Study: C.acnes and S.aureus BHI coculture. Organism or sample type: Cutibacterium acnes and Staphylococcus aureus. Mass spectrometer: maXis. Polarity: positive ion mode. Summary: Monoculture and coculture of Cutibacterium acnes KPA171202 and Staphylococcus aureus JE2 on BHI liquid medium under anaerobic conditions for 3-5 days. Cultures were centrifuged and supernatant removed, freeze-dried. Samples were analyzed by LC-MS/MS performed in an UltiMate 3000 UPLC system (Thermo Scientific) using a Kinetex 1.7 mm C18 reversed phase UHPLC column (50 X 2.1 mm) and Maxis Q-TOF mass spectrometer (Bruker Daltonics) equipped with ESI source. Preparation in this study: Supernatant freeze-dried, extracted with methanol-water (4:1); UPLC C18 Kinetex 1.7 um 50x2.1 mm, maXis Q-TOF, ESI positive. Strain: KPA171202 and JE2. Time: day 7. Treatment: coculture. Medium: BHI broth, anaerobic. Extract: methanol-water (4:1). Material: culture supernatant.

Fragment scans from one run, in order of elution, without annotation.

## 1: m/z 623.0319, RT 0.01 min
    [623.0329,100]
    [559.0223,5]
    [558.0186,33]
    [541.0109,12]
    [540.0081,99]
    [478.9915,5]
    [477.9910,37]
    [475.9955,22]
    [457.9850,6]
    [455.9887,18]
    [415.9734,14]
    [413.9782,14]
    [395.9681,4]
    [393.9722,22]
    [351.9604,8]
    [331.9553,12]
    [291.9402,5]
    [289.9445,7]

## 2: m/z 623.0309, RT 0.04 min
    [623.0317,100]
    [558.0160,32]
    [541.0088,12]
    [540.0056,99]
    [477.9891,38]
    [475.9936,23]
    [457.9835,6]
    [455.9865,18]
    [415.9727,14]
    [413.9769,14]
    [393.9702,23]
    [373.9655,4]
    [353.9555,5]
    [351.9609,8]
    [331.9545,12]
    [329.9584,4]
    [289.9431,6]
    [269.9371,5]

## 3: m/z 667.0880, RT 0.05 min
    [623.0322,12]
    [622.0315,100]
    [539.9931,8]
    [475.9855,3]
    [455.9885,5]
    [415.9855,3]
    [413.6967,4]
    [152.0584,10]
    [95.0282,4]

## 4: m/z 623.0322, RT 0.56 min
    [623.0319,100]
    [558.0168,31]
    [541.0091,10]
    [540.0066,98]
    [478.9866,5]
    [477.9902,36]
    [475.9937,22]
    [457.9829,6]
    [455.9880,20]
    [415.9733,13]
    [413.9766,14]
    [393.9711,23]
    [353.9546,4]
    [351.9606,9]
    [331.9532,11]
    [289.9417,7]
    [287.9469,4]
    [269.9374,5]

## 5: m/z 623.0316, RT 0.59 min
    [623.0315,100]
    [558.0162,32]
    [541.0085,13]
    [540.0057,99]
    [478.9893,4]
    [477.9886,38]
    [475.9938,23]
    [457.9831,6]
    [455.9873,20]
    [415.9720,14]
    [413.9765,14]
    [393.9702,21]
    [353.9540,5]
    [351.9596,8]
    [331.9536,11]
    [291.9379,4]
    [290.9265,4]
    [289.9428,7]

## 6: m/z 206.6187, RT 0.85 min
    [194.0910,7]
    [176.1165,15]
    [169.0566,4]
    [158.0699,4]
    [156.0749,14]
    [153.9576,4]
    [147.1095,4]
    [130.1035,4]
    [130.0835,4]
    [130.0474,14]
    [129.1003,8]
    [111.0930,6]
    [111.0688,5]
    [110.0702,100]
    [107.0581,4]
    [102.0566,7]
    [98.0571,4]
    [97.0728,4]

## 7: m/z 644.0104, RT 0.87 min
    [644.0096,22]
    [527.2524,4]
    [513.2349,5]
    [427.1542,7]
    [413.1319,9]
    [359.1633,19]
    [345.1489,14]
    [331.1346,5]
    [327.0506,9]
    [319.1725,4]
    [313.0368,6]
    [226.9514,10]
    [207.0497,6]
    [200.0414,8]
    [192.0778,7]
    [191.0765,100]
    [178.0641,4]
    [177.0610,40]

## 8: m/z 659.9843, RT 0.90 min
    [427.1543,8]
    [413.1347,11]
    [362.9217,4]
    [359.1650,8]
    [345.1497,8]
    [327.0496,27]
    [313.0342,19]
    [259.0648,8]
    [245.0485,3]
    [242.9241,8]
    [226.9501,18]
    [207.0497,19]
    [200.0390,7]
    [193.0334,8]
    [192.0787,11]
    [191.0762,100]
    [177.0599,41]
    [158.9633,9]

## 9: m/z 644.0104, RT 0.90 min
    [644.0085,11]
    [430.9123,4]
    [413.1375,9]
    [362.9246,7]
    [359.1646,10]
    [345.1486,10]
    [327.0500,21]
    [313.0344,17]
    [259.0627,5]
    [242.9232,14]
    [226.9504,53]
    [207.0485,20]
    [200.0391,8]
    [193.0342,6]
    [192.0808,9]
    [191.0759,100]
    [177.0594,43]
    [158.9617,21]

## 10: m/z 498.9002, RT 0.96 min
    [227.9538,4]
    [226.9513,99]
    [207.0491,5]
    [200.0403,4]
    [193.0358,3]
    [192.0787,5]
    [191.0760,47]
    [177.0602,9]
    [158.9633,100]

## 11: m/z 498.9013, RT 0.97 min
    [226.9509,95]
    [200.0387,3]
    [191.0757,23]
    [177.0603,7]
    [158.9635,100]

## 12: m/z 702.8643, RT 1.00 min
    [430.9153,5]
    [362.9264,12]
    [294.9392,4]
    [242.9248,3]
    [227.9537,4]
    [226.9512,100]
    [191.0759,7]
    [158.9632,20]

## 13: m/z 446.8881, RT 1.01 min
    [377.1764,7]
    [347.1839,6]
    [273.0994,8]
    [242.9221,18]
    [226.9521,14]
    [219.0790,8]
    [214.0049,7]
    [200.0406,5]
    [195.9934,7]
    [191.0757,68]
    [178.0591,7]
    [177.0597,100]
    [177.0223,11]
    [174.9364,28]
    [162.1102,5]
    [158.9623,27]
    [129.0997,13]
    [106.9495,35]

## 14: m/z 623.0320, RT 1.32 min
    [623.0306,100]
    [558.0152,32]
    [541.0084,13]
    [540.0049,98]
    [478.9864,5]
    [477.9888,37]
    [475.9937,22]
    [457.9844,5]
    [455.9870,18]
    [415.9706,12]
    [413.9767,16]
    [393.9699,20]
    [353.9566,5]
    [351.9590,8]
    [331.9531,10]
    [329.9566,4]
    [290.9265,4]
    [289.9429,6]

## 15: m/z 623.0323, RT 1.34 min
    [623.0309,100]
    [558.0140,30]
    [541.0075,12]
    [540.0045,98]
    [478.9850,4]
    [477.9870,36]
    [475.9921,23]
    [457.9814,6]
    [455.9859,17]
    [415.9727,13]
    [413.9753,12]
    [393.9684,20]
    [353.9536,5]
    [351.9584,9]
    [331.9524,10]
    [329.9571,4]
    [290.9268,5]
    [289.9433,7]

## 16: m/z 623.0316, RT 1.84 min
    [623.0319,96]
    [558.0166,35]
    [541.0109,12]
    [540.0063,100]
    [478.9877,4]
    [477.9890,36]
    [475.9942,22]
    [457.9828,6]
    [455.9868,16]
    [415.9734,13]
    [413.9761,15]
    [395.9677,4]
    [393.9704,22]
    [353.9550,5]
    [351.9590,10]
    [331.9539,10]
    [289.9424,6]
    [287.9462,5]

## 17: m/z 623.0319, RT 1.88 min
    [623.0317,100]
    [559.0204,4]
    [558.0167,34]
    [541.0089,10]
    [540.0053,93]
    [478.9860,4]
    [477.9904,35]
    [475.9927,20]
    [457.9824,5]
    [455.9859,16]
    [415.9731,11]
    [413.9748,11]
    [393.9698,21]
    [353.9553,4]
    [351.9601,8]
    [331.9541,8]
    [290.9268,4]
    [289.9438,5]

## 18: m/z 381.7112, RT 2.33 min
    [367.2093,7]
    [351.1652,5]
    [343.2308,5]
    [297.1422,7]
    [240.1339,21]
    [240.0984,5]
    [239.1495,19]
    [239.1142,7]
    [216.1432,5]
    [215.1381,39]
    [211.1199,5]
    [181.0970,18]
    [147.0436,12]
    [146.0922,4]
    [137.0785,8]
    [136.0750,100]
    [129.1011,26]
    [119.0485,8]

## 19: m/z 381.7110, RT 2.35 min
    [367.2090,5]
    [351.1660,5]
    [343.2331,6]
    [297.1438,5]
    [240.1337,20]
    [240.0994,5]
    [239.1494,21]
    [239.1122,8]
    [216.1420,5]
    [215.1384,43]
    [211.1176,4]
    [181.0966,15]
    [147.0432,14]
    [146.0911,5]
    [137.0777,9]
    [136.0746,100]
    [129.1016,34]
    [119.0483,9]

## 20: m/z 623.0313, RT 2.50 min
    [623.0312,98]
    [558.0170,33]
    [541.0081,12]
    [540.0056,100]
    [477.9890,36]
    [475.9940,21]
    [457.9827,6]
    [455.9875,19]
    [415.9720,14]
    [413.9778,13]
    [393.9705,22]
    [353.9549,5]
    [351.9600,7]
    [331.9542,10]
    [311.9471,4]
    [309.9506,4]
    [291.9386,5]
    [289.9431,6]

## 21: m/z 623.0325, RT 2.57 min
    [623.0314,100]
    [558.0181,32]
    [541.0091,11]
    [540.0053,99]
    [478.9856,5]
    [477.9893,33]
    [475.9911,20]
    [457.9844,6]
    [455.9863,16]
    [415.9712,12]
    [413.9756,13]
    [393.9701,20]
    [353.9557,5]
    [351.9604,9]
    [331.9552,11]
    [290.9260,4]
    [289.9431,6]
    [125.9911,4]

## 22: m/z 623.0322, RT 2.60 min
    [623.0322,100]
    [558.0170,28]
    [541.0092,10]
    [540.0059,88]
    [477.9890,37]
    [475.9933,18]
    [457.9853,7]
    [455.9889,16]
    [415.9733,11]
    [413.9772,12]
    [393.9705,17]
    [353.9561,4]
    [351.9601,7]
    [333.9511,4]
    [331.9534,10]
    [290.9268,4]
    [289.9433,5]
    [125.9906,3]

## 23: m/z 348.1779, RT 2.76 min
    [339.1425,94]
    [321.1304,27]
    [291.1201,41]
    [253.1098,31]
    [252.1089,100]
    [244.1259,60]
    [235.0838,31]
    [233.1128,30]
    [227.1011,54]
    [207.0853,36]
    [201.1214,88]
    [185.1640,80]
    [183.1122,24]
    [173.0932,20]
    [147.0739,46]
    [130.0483,53]
    [129.1004,27]
    [110.0717,66]

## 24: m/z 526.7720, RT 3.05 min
    [430.2287,7]
    [379.2094,10]
    [361.1967,9]
    [342.2204,6]
    [341.2189,29]
    [280.1340,9]
    [279.1350,9]
    [251.1499,21]
    [244.1662,12]
    [240.1339,6]
    [226.1196,14]
    [223.1540,28]
    [204.1060,7]
    [203.1024,100]
    [178.1320,5]
    [136.0747,6]
    [129.1010,9]
    [110.0709,13]

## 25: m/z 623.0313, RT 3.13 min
    [623.0308,93]
    [559.0210,4]
    [558.0159,31]
    [541.0076,11]
    [540.0052,100]
    [478.9884,4]
    [477.9879,35]
    [475.9933,17]
    [457.9848,6]
    [455.9867,18]
    [415.9724,14]
    [413.9771,13]
    [393.9720,19]
    [353.9556,4]
    [351.9584,7]
    [331.9519,10]
    [289.9438,5]

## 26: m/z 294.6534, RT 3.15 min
    [285.1189,76]
    [269.1589,20]
    [268.0943,34]
    [257.1249,19]
    [247.1056,17]
    [203.0836,14]
    [202.0808,100]
    [201.0997,14]
    [198.0875,22]
    [188.1082,14]
    [187.1077,57]
    [185.0541,35]
    [174.0872,16]
    [158.0633,15]
    [157.0591,29]
    [136.0737,18]
    [129.0999,30]
    [110.0717,14]

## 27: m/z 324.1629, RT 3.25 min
    [273.1375,15]
    [272.1349,100]
    [271.1513,4]
    [255.1064,4]
    [254.1252,5]
    [231.1219,4]
    [229.1543,10]
    [227.1125,4]
    [213.0867,8]
    [210.0894,5]
    [200.1493,9]
    [195.0758,3]
    [183.1479,8]
    [178.0898,3]
    [169.0907,3]
    [129.1022,4]
    [112.0873,4]
    [110.0721,6]

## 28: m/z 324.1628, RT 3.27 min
    [292.1638,4]
    [273.1374,13]
    [272.1351,100]
    [271.1532,6]
    [269.1602,5]
    [255.1106,6]
    [254.1250,4]
    [229.1547,9]
    [227.1142,3]
    [213.0873,8]
    [210.0898,6]
    [200.1505,10]
    [183.1487,7]
    [183.1237,5]
    [178.0897,6]

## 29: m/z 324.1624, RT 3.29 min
    [273.1380,13]
    [272.1348,100]
    [271.1509,6]
    [269.1610,5]
    [255.1085,5]
    [254.1249,3]
    [229.1541,9]
    [213.0867,8]
    [210.0880,7]
    [200.1502,8]
    [183.1482,7]
    [183.1241,4]
    [178.0897,6]
    [112.0861,3]

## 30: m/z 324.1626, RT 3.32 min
    [292.1629,5]
    [273.1373,12]
    [272.1348,100]
    [271.1512,6]
    [269.1604,5]
    [255.1086,6]
    [254.1239,3]
    [229.1539,9]
    [213.0869,9]
    [210.0884,9]
    [200.1497,9]
    [183.1485,6]
    [183.1237,4]
    [178.0890,8]
    [112.0861,4]

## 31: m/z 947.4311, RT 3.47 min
    [947.4326,100]
    [733.3282,7]
    [732.3245,27]
    [731.3225,79]
    [714.3143,11]
    [713.3110,36]
    [696.3003,6]
    [695.2999,16]
    [630.2766,12]
    [604.3010,15]
    [603.2975,46]
    [543.2401,11]
    [387.1864,15]
    [369.1775,14]
    [351.1657,7]
    [345.1391,9]
    [217.1176,14]
    [199.1073,7]

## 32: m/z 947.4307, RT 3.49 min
    [947.4310,100]
    [732.3232,30]
    [731.3212,78]
    [714.3110,13]
    [713.3094,40]
    [703.3263,8]
    [695.3002,16]
    [630.2717,14]
    [604.3005,15]
    [603.2995,52]
    [543.2441,10]
    [387.1881,19]
    [369.1771,20]
    [345.1406,9]
    [268.1318,7]
    [244.1288,13]
    [217.1185,16]
    [199.1067,11]

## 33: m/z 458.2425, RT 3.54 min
    [444.2447,8]
    [373.1722,10]
    [344.1444,4]
    [258.1440,4]
    [245.0777,5]
    [244.1285,14]
    [242.1498,12]
    [240.1337,14]
    [239.1499,8]
    [230.1132,7]
    [225.1231,5]
    [204.1059,7]
    [203.1021,100]
    [201.1236,4]
    [185.0919,4]
    [147.0753,5]
    [131.1172,5]
    [129.1012,13]

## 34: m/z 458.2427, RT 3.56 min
    [444.2443,9]
    [373.1708,11]
    [245.0745,5]
    [244.1292,14]
    [242.1486,12]
    [240.1343,14]
    [239.1501,7]
    [230.1128,16]
    [225.1234,5]
    [213.0870,6]
    [204.1047,9]
    [203.1020,100]
    [201.1226,8]
    [185.0918,6]
    [183.1498,6]
    [147.0754,6]
    [131.1166,6]
    [129.1011,18]

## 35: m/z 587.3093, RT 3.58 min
    [587.3077,22]
    [486.2299,6]
    [465.2540,4]
    [403.1828,9]
    [385.1716,14]
    [375.1869,7]
    [357.1761,7]
    [304.1144,13]
    [286.1760,4]
    [286.1033,19]
    [244.1281,15]
    [231.0966,4]
    [226.1179,3]
    [218.1207,12]
    [217.1178,100]
    [199.1078,4]
    [187.1069,45]
    [129.1015,13]

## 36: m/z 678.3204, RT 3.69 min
    [678.3207,37]
    [436.2009,10]
    [435.1984,43]
    [418.1911,10]
    [417.1873,44]
    [407.2036,32]
    [389.1933,18]
    [333.1477,23]
    [332.1449,100]
    [323.1180,12]
    [322.1142,67]
    [304.1036,54]
    [245.1315,9]
    [245.0768,25]
    [244.1286,80]
    [235.0857,45]
    [185.0914,19]
    [147.0754,10]

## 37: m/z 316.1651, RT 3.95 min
    [273.1382,13]
    [272.1352,100]
    [255.1088,8]
    [229.1547,9]
    [227.1137,6]
    [213.0865,11]
    [200.1503,11]
    [183.1238,6]
    [112.0867,3]

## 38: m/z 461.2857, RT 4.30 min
    [251.1502,12]
    [230.1568,10]
    [229.1538,100]
    [223.1549,16]
    [205.0995,20]
    [183.1476,5]
    [178.1320,6]
    [157.0960,30]
    [110.0708,14]

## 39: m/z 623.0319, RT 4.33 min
    [623.0309,100]
    [558.0159,30]
    [541.0076,11]
    [540.0051,92]
    [477.9881,33]
    [475.9926,17]
    [457.9831,5]
    [455.9877,17]
    [415.9713,11]
    [413.9764,12]
    [393.9706,19]
    [353.9543,4]
    [351.9603,7]
    [331.9533,9]
    [289.9427,5]

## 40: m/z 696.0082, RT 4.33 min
    [690.3479,10]
    [493.2352,9]
    [429.2168,26]
    [428.2130,100]
    [413.1577,8]
    [395.2268,9]
    [331.1605,35]
    [323.1701,19]
    [296.1608,9]
    [285.1006,9]
    [278.1485,8]
    [244.1292,13]
    [234.1081,9]
    [230.1126,20]
    [226.1181,17]
    [212.1387,11]
    [195.1107,10]
    [120.0800,10]

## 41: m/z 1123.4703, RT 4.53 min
    [1123.4705,100]
    [1121.5339,2]
    [1120.5757,2]
    [1079.6068,2]
    [1075.4867,2]
    [1074.9880,6]
    [1074.4843,9]
    [1073.9803,9]
    [1065.9482,2]
    [1065.4365,2]
    [838.4408,2]
    [730.3552,2]
    [710.4066,3]
    [559.3445,2]
    [494.3119,2]
    [428.2108,2]
    [253.1286,3]
    [244.1284,2]

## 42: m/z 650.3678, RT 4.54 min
    [648.3694,7]
    [581.3261,9]
    [468.2447,10]
    [440.2494,7]
    [428.2141,6]
    [339.2002,6]
    [326.2075,7]
    [323.1707,10]
    [295.1750,6]
    [245.1297,7]
    [244.1284,31]
    [231.1161,9]
    [230.1127,100]
    [229.1522,6]
    [226.1176,12]
    [215.1380,13]
    [213.0851,9]
    [211.1445,8]

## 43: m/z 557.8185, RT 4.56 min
    [428.2499,31]
    [426.7524,23]
    [410.2392,26]
    [400.2543,45]
    [365.2174,54]
    [337.2229,67]
    [315.1656,92]
    [297.1551,100]
    [287.1712,39]
    [269.1606,22]
    [263.1384,22]
    [252.1341,21]
    [245.1281,44]
    [244.1648,52]
    [235.1436,87]
    [228.1335,27]
    [217.1330,92]
    [136.0748,88]

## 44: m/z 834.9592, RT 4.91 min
    [834.9584,94]
    [731.3755,12]
    [730.3773,29]
    [686.3982,17]
    [625.3778,22]
    [624.8766,30]
    [617.2909,18]
    [422.1735,22]
    [421.1716,94]
    [293.1330,12]
    [292.1292,97]
    [275.1021,14]
    [230.1586,13]
    [230.1128,12]
    [229.1539,100]
    [197.1285,14]
    [181.0968,25]
    [136.0753,37]

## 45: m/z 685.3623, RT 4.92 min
    [685.3653,100]
    [572.2833,13]
    [534.2213,7]
    [440.2494,6]
    [369.1912,6]
    [331.1753,6]
    [294.1807,5]
    [293.1237,9]
    [265.1296,7]
    [245.1140,32]
    [230.1571,8]
    [230.1130,6]
    [229.1540,93]
    [217.1316,12]
    [217.0826,8]
    [212.1016,9]
    [197.1279,15]
    [169.1320,7]

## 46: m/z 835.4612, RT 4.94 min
    [835.4606,66]
    [730.3748,25]
    [686.3971,14]
    [625.3815,15]
    [624.8766,17]
    [617.2900,14]
    [422.1740,19]
    [421.1704,82]
    [293.1318,14]
    [292.1292,88]
    [275.1021,15]
    [244.1291,16]
    [230.1584,17]
    [230.1123,16]
    [229.1543,100]
    [197.1264,14]
    [181.0964,27]
    [136.0742,30]

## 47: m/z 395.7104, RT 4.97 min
    [371.2056,13]
    [318.1444,28]
    [302.1500,32]
    [290.1471,20]
    [286.1759,21]
    [281.0716,11]
    [262.1243,15]
    [261.1242,73]
    [252.1350,14]
    [245.1285,100]
    [233.1279,52]
    [230.1553,12]
    [229.1545,83]
    [217.1328,84]
    [155.0796,32]
    [136.0742,73]
    [120.0799,44]
    [116.0691,24]

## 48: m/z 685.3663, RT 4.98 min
    [685.3643,100]
    [572.2820,16]
    [534.2162,7]
    [338.1349,10]
    [293.1230,9]
    [265.1295,10]
    [245.1229,10]
    [244.1286,7]
    [230.1574,14]
    [230.1109,11]
    [229.1541,97]
    [217.1326,10]
    [217.0826,10]
    [212.1020,9]
    [211.1424,9]
    [197.1268,10]
    [183.1473,8]
    [169.1340,13]

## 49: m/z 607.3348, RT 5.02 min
    [594.3237,7]
    [399.2016,5]
    [376.2215,4]
    [366.2206,4]
    [365.2177,18]
    [338.2254,4]
    [337.2228,22]
    [252.1335,6]
    [245.1279,6]
    [231.1160,12]
    [230.1129,100]
    [217.1325,6]
    [213.1592,13]
    [213.0859,12]
    [185.1641,12]
    [183.1476,7]
    [155.0806,4]
    [136.0747,8]

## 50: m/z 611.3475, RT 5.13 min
    [584.3256,5]
    [583.3213,18]
    [492.3186,6]
    [472.2910,4]
    [456.2631,3]
    [455.2639,11]
    [427.2676,3]
    [395.2643,9]
    [355.1586,4]
    [342.1811,9]
    [296.1960,18]
    [246.1158,14]
    [245.1128,100]
    [229.1546,5]
    [209.0925,4]
    [197.1281,13]
    [169.1323,6]

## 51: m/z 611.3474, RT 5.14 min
    [584.3255,6]
    [583.3230,16]
    [555.3269,4]
    [492.3143,5]
    [472.2901,3]
    [455.2657,11]
    [427.2694,3]
    [395.2657,8]
    [367.2716,4]
    [355.1612,5]
    [342.1811,10]
    [296.1964,19]
    [246.1158,12]
    [245.1127,100]
    [244.1278,4]
    [229.1545,8]
    [197.1276,16]
    [169.1326,7]

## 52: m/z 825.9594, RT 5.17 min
    [726.4216,27]
    [725.4179,65]
    [708.4052,14]
    [707.4086,27]
    [626.3508,17]
    [584.3267,13]
    [583.3234,33]
    [496.3129,8]
    [440.2494,13]
    [395.2639,11]
    [345.1842,19]
    [344.1811,100]
    [331.1620,14]
    [296.1970,11]
    [244.1285,9]
    [230.1128,17]
    [229.1531,9]
    [227.1022,23]

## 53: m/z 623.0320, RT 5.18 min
    [623.0312,97]
    [558.0165,33]
    [541.0095,10]
    [540.0057,100]
    [478.9877,5]
    [477.9897,37]
    [475.9927,23]
    [457.9828,6]
    [455.9875,18]
    [415.9714,14]
    [413.9763,15]
    [393.9701,21]
    [353.9559,5]
    [351.9589,8]
    [331.9533,11]
    [289.9430,6]
    [229.1531,7]
    [183.1473,5]

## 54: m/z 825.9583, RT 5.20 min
    [727.4253,7]
    [726.4204,24]
    [725.4178,63]
    [708.4084,12]
    [707.4053,22]
    [626.3491,16]
    [608.3397,7]
    [584.3242,11]
    [583.3232,34]
    [455.2642,7]
    [395.2659,10]
    [345.1841,16]
    [344.1812,100]
    [331.1614,13]
    [296.1963,10]
    [230.1132,16]
    [227.1024,24]
    [199.1080,7]

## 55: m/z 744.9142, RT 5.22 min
    [686.3970,12]
    [625.3770,13]
    [624.8763,13]
    [607.3079,11]
    [551.2883,7]
    [550.2866,21]
    [526.8147,7]
    [441.3071,6]
    [438.2045,15]
    [437.2019,70]
    [410.2108,8]
    [409.2073,40]
    [339.1371,6]
    [338.1339,34]
    [230.1571,13]
    [229.1538,100]
    [197.1277,12]
    [169.1327,42]

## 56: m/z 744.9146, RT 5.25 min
    [686.3978,11]
    [625.3779,9]
    [624.8779,10]
    [607.3071,10]
    [551.2893,6]
    [550.2871,20]
    [526.8159,6]
    [438.2056,16]
    [437.2025,66]
    [410.2103,9]
    [409.2073,37]
    [339.1382,6]
    [338.1339,34]
    [310.2121,7]
    [230.1572,14]
    [229.1539,100]
    [197.1277,13]
    [169.1328,40]

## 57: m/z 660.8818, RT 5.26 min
    [584.3269,10]
    [583.3237,29]
    [492.3170,7]
    [472.2914,7]
    [455.2656,13]
    [395.2650,17]
    [345.1837,14]
    [344.1811,100]
    [342.1810,12]
    [326.1685,7]
    [296.1963,33]
    [247.1278,9]
    [245.1194,7]
    [229.1179,13]
    [227.1020,42]
    [199.1061,19]
    [197.1275,25]
    [169.1327,11]

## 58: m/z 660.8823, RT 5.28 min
    [584.3259,9]
    [583.3224,33]
    [492.3157,7]
    [455.2642,16]
    [395.2657,14]
    [345.1844,15]
    [344.1809,100]
    [342.1793,11]
    [332.1444,15]
    [326.1708,6]
    [296.1958,28]
    [247.1290,9]
    [245.1161,10]
    [229.1182,12]
    [227.1024,50]
    [199.1066,22]
    [197.1284,20]
    [169.1325,8]

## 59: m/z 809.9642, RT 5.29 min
    [638.3477,4]
    [459.2601,4]
    [362.1964,3]
    [361.1943,24]
    [360.1914,100]
    [263.1386,17]
    [200.1390,3]

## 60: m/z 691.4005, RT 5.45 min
    [584.3270,16]
    [583.3232,49]
    [479.2699,14]
    [478.2662,51]
    [455.2647,17]
    [421.2437,32]
    [393.2496,28]
    [385.2439,18]
    [345.1832,11]
    [344.1808,53]
    [342.1795,15]
    [280.1643,16]
    [272.1598,56]
    [244.1285,12]
    [227.1021,30]
    [215.1383,100]
    [199.1073,17]
    [155.0815,11]

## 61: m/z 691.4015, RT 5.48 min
    [584.3262,9]
    [583.3224,29]
    [479.2668,15]
    [478.2661,53]
    [455.2637,9]
    [422.2466,8]
    [421.2424,31]
    [393.2490,38]
    [385.2437,20]
    [344.1815,32]
    [308.1613,9]
    [280.1656,19]
    [272.1601,58]
    [227.1017,19]
    [215.1385,100]
    [199.1074,10]
    [169.1322,8]
    [155.0805,13]

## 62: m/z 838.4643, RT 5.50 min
    [608.3104,11]
    [607.3077,31]
    [582.3642,12]
    [581.3645,29]
    [551.2889,16]
    [550.2864,41]
    [438.2060,18]
    [437.2020,92]
    [410.2101,10]
    [409.2077,43]
    [385.2437,35]
    [367.2337,12]
    [338.1325,31]
    [310.2113,10]
    [272.1597,37]
    [215.1383,100]
    [169.1330,33]
    [155.0799,10]

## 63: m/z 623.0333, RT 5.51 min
    [623.0319,100]
    [559.0178,5]
    [558.0170,33]
    [541.0085,12]
    [540.0051,93]
    [478.9918,5]
    [477.9881,39]
    [475.9934,19]
    [457.9833,6]
    [455.9868,18]
    [415.9716,15]
    [413.9767,12]
    [395.9657,4]
    [393.9710,20]
    [351.9610,6]
    [331.9533,9]
    [290.9291,4]
    [289.9429,6]

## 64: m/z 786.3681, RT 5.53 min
    [583.3204,7]
    [558.2185,6]
    [512.2690,10]
    [488.1848,7]
    [487.1827,22]
    [300.1926,7]
    [285.1250,7]
    [284.1236,23]
    [256.1285,5]
    [245.1162,10]
    [244.1272,9]
    [230.1582,15]
    [230.1114,9]
    [229.1539,100]
    [215.1371,6]
    [214.0875,6]
    [213.0865,60]
    [211.1436,5]

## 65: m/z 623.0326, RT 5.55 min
    [623.0319,100]
    [559.0181,4]
    [558.0158,33]
    [541.0057,10]
    [540.0059,96]
    [478.9870,4]
    [477.9881,38]
    [475.9939,21]
    [457.9827,6]
    [455.9871,19]
    [415.9722,13]
    [413.9775,14]
    [393.9711,19]
    [353.9575,5]
    [351.9613,5]
    [331.9549,10]
    [289.9432,7]
    [230.1130,5]

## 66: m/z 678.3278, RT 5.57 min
    [647.3017,11]
    [583.2514,4]
    [535.2204,6]
    [534.2186,25]
    [516.2023,6]
    [440.2491,21]
    [341.1826,5]
    [309.1451,4]
    [270.1090,9]
    [245.1298,6]
    [244.1283,19]
    [230.1577,12]
    [230.1133,5]
    [229.1542,100]
    [212.1022,16]
    [199.0715,18]
    [183.1477,5]
    [167.0805,5]

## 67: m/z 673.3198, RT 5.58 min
    [268.1342,3]
    [267.1334,28]
    [245.1329,10]
    [244.1287,100]
    [227.1033,8]
    [148.0790,3]
    [147.0756,19]

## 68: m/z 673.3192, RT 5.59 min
    [268.1378,4]
    [267.1327,27]
    [245.1308,11]
    [244.1286,100]
    [229.1557,4]
    [227.1024,9]
    [147.0753,17]
    [130.0489,3]

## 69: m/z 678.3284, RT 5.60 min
    [647.3080,11]
    [534.2190,21]
    [516.2065,10]
    [440.2522,22]
    [341.1826,7]
    [314.1442,6]
    [270.1114,7]
    [246.1311,10]
    [245.1314,22]
    [244.1290,52]
    [242.1118,7]
    [230.1566,6]
    [230.1130,12]
    [229.1547,100]
    [215.1369,6]
    [212.1011,15]
    [199.0708,22]
    [167.0811,9]

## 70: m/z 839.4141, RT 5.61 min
    [644.3323,15]
    [643.3300,68]
    [583.3262,13]
    [496.2792,30]
    [480.2083,8]
    [455.2683,8]
    [398.2124,11]
    [397.2072,65]
    [369.2109,30]
    [344.1828,16]
    [285.1277,15]
    [284.1232,100]
    [256.1286,13]
    [245.1140,19]
    [244.1299,14]
    [229.1534,14]
    [215.1403,10]
    [155.0813,17]

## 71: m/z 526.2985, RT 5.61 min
    [526.3016,13]
    [522.3033,13]
    [395.2244,26]
    [312.1689,29]
    [284.1743,15]
    [267.1371,16]
    [264.1346,11]
    [245.1174,17]
    [244.1297,17]
    [230.1558,14]
    [229.1546,100]
    [227.1526,23]
    [216.1391,10]
    [215.1376,43]
    [183.1472,11]
    [181.0976,11]
    [171.0898,22]
    [169.1331,10]

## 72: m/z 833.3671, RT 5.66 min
    [574.2516,6]
    [546.2588,6]
    [423.1838,6]
    [412.1888,9]
    [411.1862,52]
    [384.1933,4]
    [383.1928,20]
    [341.1525,5]
    [340.1498,36]
    [261.1261,12]
    [260.1238,100]
    [244.1288,5]
    [229.1545,10]
    [225.1221,7]
    [215.1385,6]
    [197.1277,6]
    [185.0928,7]
    [136.0749,10]

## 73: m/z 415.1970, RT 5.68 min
    [205.0957,5]
    [197.1271,7]
    [189.0731,14]
    [188.0705,100]
    [183.1125,17]
    [170.0590,4]
    [160.0921,3]
    [159.0914,16]
    [146.0592,24]
    [144.0811,6]
    [136.0746,3]
    [132.0798,5]

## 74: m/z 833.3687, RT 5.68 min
    [574.2513,8]
    [546.2510,7]
    [423.1831,10]
    [412.1917,10]
    [411.1869,45]
    [383.1945,14]
    [360.1874,8]
    [340.1487,36]
    [326.2105,10]
    [261.1262,13]
    [260.1243,100]
    [245.1154,9]
    [244.1275,9]
    [229.1554,10]
    [215.1376,9]
    [211.1427,6]
    [185.0916,11]
    [136.0739,6]
